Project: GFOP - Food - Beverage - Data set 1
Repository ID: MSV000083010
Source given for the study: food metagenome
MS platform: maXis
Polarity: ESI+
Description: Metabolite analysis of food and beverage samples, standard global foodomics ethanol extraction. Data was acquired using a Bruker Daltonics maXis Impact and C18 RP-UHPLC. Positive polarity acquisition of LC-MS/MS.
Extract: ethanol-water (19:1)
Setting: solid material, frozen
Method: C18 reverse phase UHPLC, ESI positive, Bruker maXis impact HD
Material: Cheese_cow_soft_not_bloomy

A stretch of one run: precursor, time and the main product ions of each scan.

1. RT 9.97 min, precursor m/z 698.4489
# m/z	Abund
190.9008	17
200.1211	18
417.2445	17
675.4511	61
675.9536	62
676.4541	23
698.4510	1000

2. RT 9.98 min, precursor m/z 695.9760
# m/z	Abund
675.4447	1000
675.9566	875

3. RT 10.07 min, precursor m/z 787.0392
# m/z	Abund
184.0715	145
186.1222	30
605.5519	39
606.5577	40
785.5183	50
787.0433	1000

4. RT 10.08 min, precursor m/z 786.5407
# m/z	Abund
117.0918	29
175.1329	16
184.0725	100
186.1207	18
389.2528	16
605.5531	24
786.5393	1000

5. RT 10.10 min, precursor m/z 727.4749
# m/z	Abund
184.0724	34
649.4158	27
704.4703	50
704.9686	28
727.4747	1000

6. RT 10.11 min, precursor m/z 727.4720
# m/z	Abund
87.0463	36
184.0764	18
203.1303	18
359.2021	17
591.3826	26
704.4681	53
704.9708	59
727.4722	1000

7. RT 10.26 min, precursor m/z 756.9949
# m/z	Abund
87.0440	37
184.0748	99
190.9032	26
591.3710	24
733.4827	47
733.9930	33
755.4612	143
756.9954	1000

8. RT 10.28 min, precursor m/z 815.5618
# m/z	Abund
117.0928	19
184.0728	212
447.2925	24
563.3724	16
621.4261	24
795.5356	19
815.5591	1000

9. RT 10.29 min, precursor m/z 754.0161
# m/z	Abund
87.0427	510
284.8083	341
417.2530	441
533.3242	425
591.3740	464
733.4866	1000
733.9941	678

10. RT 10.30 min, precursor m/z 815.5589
# m/z	Abund
117.0914	19
184.0737	108
185.0753	13
244.1660	14
337.1093	20
389.2473	15
447.2926	16
505.3341	28
563.3763	22
621.4214	11
679.4647	16
795.5461	18
815.5607	1000

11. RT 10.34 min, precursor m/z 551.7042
# m/z	Abund
282.2808	174
296.2570	318
313.2853	409
551.7029	1000

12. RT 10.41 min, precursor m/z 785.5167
# m/z	Abund
145.0887	28
184.0739	103
200.1198	41
229.1446	25
261.1675	25
284.8151	28
475.2820	28
533.3378	33
763.0081	30
785.5139	1000

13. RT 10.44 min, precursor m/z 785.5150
# m/z	Abund
184.0731	44
190.9030	13
417.2470	16
475.2833	17
649.4136	18
707.4680	16
762.5095	36
763.0114	40
763.5125	20
785.5137	1000

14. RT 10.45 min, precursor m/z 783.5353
# m/z	Abund
87.0448	536
184.0763	493
200.1215	460
417.2476	360
475.2932	460
533.3267	543
591.3658	345
649.4156	363
707.4619	414
762.5157	1000
763.0200	536
765.4922	338

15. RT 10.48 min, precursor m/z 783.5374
# m/z	Abund
87.0448	749
184.0827	520
417.2538	651
475.2884	451
533.3298	457
762.5082	1000
763.0195	486

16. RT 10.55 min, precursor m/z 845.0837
# m/z	Abund
117.0910	19
157.1035	11
157.1249	7
175.1269	8
186.1238	12
206.1400	6
215.1480	11
244.1687	11
389.2593	16
447.2955	19
505.3351	12
563.3743	23
620.3932	7
621.4222	22
622.4206	9
679.4626	11
737.5078	7
795.5474	9
843.5684	72
845.0826	1000

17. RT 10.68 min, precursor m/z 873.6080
# m/z	Abund
447.2961	36
563.3804	29
737.5027	25
873.6012	1000

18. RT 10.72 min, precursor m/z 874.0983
# m/z	Abund
117.0908	13
233.1758	17
389.2482	14
447.2896	12
505.3402	11
563.3839	14
621.4184	14
679.4609	19
737.5119	11
872.5921	88
874.1033	1000

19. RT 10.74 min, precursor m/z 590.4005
# m/z	Abund
380.2481	35
587.5484	51
590.3997	1000

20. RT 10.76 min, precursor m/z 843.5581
# m/z	Abund
87.0446	23
157.1201	12
200.1187	26
417.2450	23
475.2921	23
533.3293	29
591.3768	13
649.4149	23
707.4525	19
765.5104	18
820.5425	22
821.0347	12
821.5541	20
823.5404	20
841.5878	12
843.5558	1000

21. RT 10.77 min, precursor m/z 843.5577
# m/z	Abund
87.0444	13
115.0759	10
171.1002	10
190.8988	9
200.1200	12
261.1664	10
417.2495	23
475.2850	17
533.3156	29
591.3691	20
649.4152	16
707.4612	13
708.4567	10
765.4960	15
820.5545	33
821.0663	20
821.5635	11
822.0572	11
823.5468	12
841.0756	12
841.5769	20
843.5560	1000

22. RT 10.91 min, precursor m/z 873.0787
# m/z	Abund
475.2923	18
591.3696	20
649.4185	32
650.4106	14
707.4545	20
823.5334	18
870.0953	15
870.6037	15
873.0781	1000

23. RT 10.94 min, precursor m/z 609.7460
# m/z	Abund
280.2663	26
389.2476	24
409.7805	25
447.2945	23
606.4193	25
607.5219	25
609.7465	1000

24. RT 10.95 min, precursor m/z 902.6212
# m/z	Abund
117.0890	14
157.1198	12
175.1290	12
215.1448	11
233.1758	12
331.2099	11
389.2534	21
505.3391	17
563.3787	18
621.4194	19
679.4642	21
737.5059	15
738.5035	12
795.5781	13
796.5500	13
815.0510	10
873.5900	12
902.6233	1000

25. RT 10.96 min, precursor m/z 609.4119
# m/z	Abund
380.2448	20
505.3343	22
563.3623	14
607.3727	15
609.4121	1000

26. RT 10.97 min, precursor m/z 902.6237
# m/z	Abund
117.0902	22
157.1236	17
175.1326	16
186.1207	10
389.2528	12
447.2919	14
505.3372	23
563.3757	20
621.4333	12
680.4808	12
737.5084	15
795.5409	9
872.5811	12
902.6248	1000

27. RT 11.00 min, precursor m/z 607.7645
# m/z	Abund
322.2038	542
380.2470	512
409.2726	512
447.2937	695
496.8322	537
505.3380	567
604.4130	506
605.4212	1000

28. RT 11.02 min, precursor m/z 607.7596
# m/z	Abund
438.2885	985
447.2938	657
605.4296	1000

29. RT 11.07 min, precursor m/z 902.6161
# m/z	Abund
87.0419	24
99.0806	21
186.1202	21
591.3599	25
824.5524	24
900.4420	21
902.6126	1000

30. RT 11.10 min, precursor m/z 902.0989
# m/z	Abund
99.0792	23
117.0880	9
177.1179	15
200.1255	9
229.1404	11
417.2421	9
475.2881	24
476.2899	12
533.3211	18
591.3687	16
649.4173	20
707.4527	20
765.4906	12
823.5313	12
878.5945	10
879.0999	16
882.5930	8
899.1144	18
899.6232	17
900.1259	13
902.0984	1000

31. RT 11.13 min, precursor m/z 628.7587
# m/z	Abund
457.1840	27
621.4282	47
626.3096	36
628.7615	1000

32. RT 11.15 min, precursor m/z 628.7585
# m/z	Abund
447.2907	21
505.3296	22
563.3807	17
625.3129	25
625.3817	22
628.7596	1000

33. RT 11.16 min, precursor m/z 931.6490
# m/z	Abund
579.5510	21
679.4619	27
902.5674	21
931.6447	1000

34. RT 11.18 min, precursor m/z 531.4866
# m/z	Abund
381.7969	85
531.4876	1000

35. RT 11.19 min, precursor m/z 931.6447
# m/z	Abund
157.1050	35
175.1297	14
186.1216	19
206.1383	14
233.1787	13
389.2585	19
447.2864	17
563.3873	20
621.4235	23
902.1190	17
929.1437	15
931.6429	1000

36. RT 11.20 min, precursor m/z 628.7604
# m/z	Abund
117.0875	10
157.1054	10
351.2188	9
371.2542	8
380.2521	11
389.2445	12
409.2665	14
409.7689	18
438.2822	14
438.7945	9
439.3051	11
447.2890	14
467.3112	15
496.8416	10
505.3304	9
506.3400	10
563.3671	9
585.5388	10
625.3040	13
625.3873	12
626.3894	8
628.7598	1000

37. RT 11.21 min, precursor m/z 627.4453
# m/z	Abund
371.2406	101
380.2414	122
389.2500	162
409.7583	118
438.2866	115
447.2979	160
503.3253	86
505.3342	155
525.3570	89
542.0040	96
621.4155	156
623.0342	111
624.0301	1000
624.3831	428
625.0432	275
625.3111	154
625.3789	149

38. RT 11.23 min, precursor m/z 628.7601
# m/z	Abund
215.1444	9
389.2486	22
409.2725	12
438.2900	17
447.2887	14
525.3522	13
563.3762	18
621.4271	8
625.3090	12
625.3868	11
626.2985	11
626.4274	8
628.7604	1000

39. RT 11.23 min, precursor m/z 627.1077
# m/z	Abund
117.0936	76
351.2271	82
389.2471	68
409.2711	117
438.2838	140
447.2924	115
467.8173	76
505.3411	95
506.3474	57
542.0095	88
563.3713	87
621.4248	104
623.0330	94
623.3823	83
624.0359	1000
624.3810	415
625.0344	115
625.3019	133
625.3856	65

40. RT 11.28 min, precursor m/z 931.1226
# m/z	Abund
87.0447	24
99.0816	16
117.0898	9
157.1098	10
175.1334	11
200.1191	9
417.2426	19
475.2952	15
533.3286	16
534.3325	10
579.5287	9
591.3747	15
605.5524	12
621.4240	14
649.4100	23
679.4723	12
707.4456	13
765.5002	20
823.5300	10
824.5529	10
881.5740	9
907.6105	10
908.1191	10
928.1426	17
928.6359	18
929.1312	9
931.1212	1000
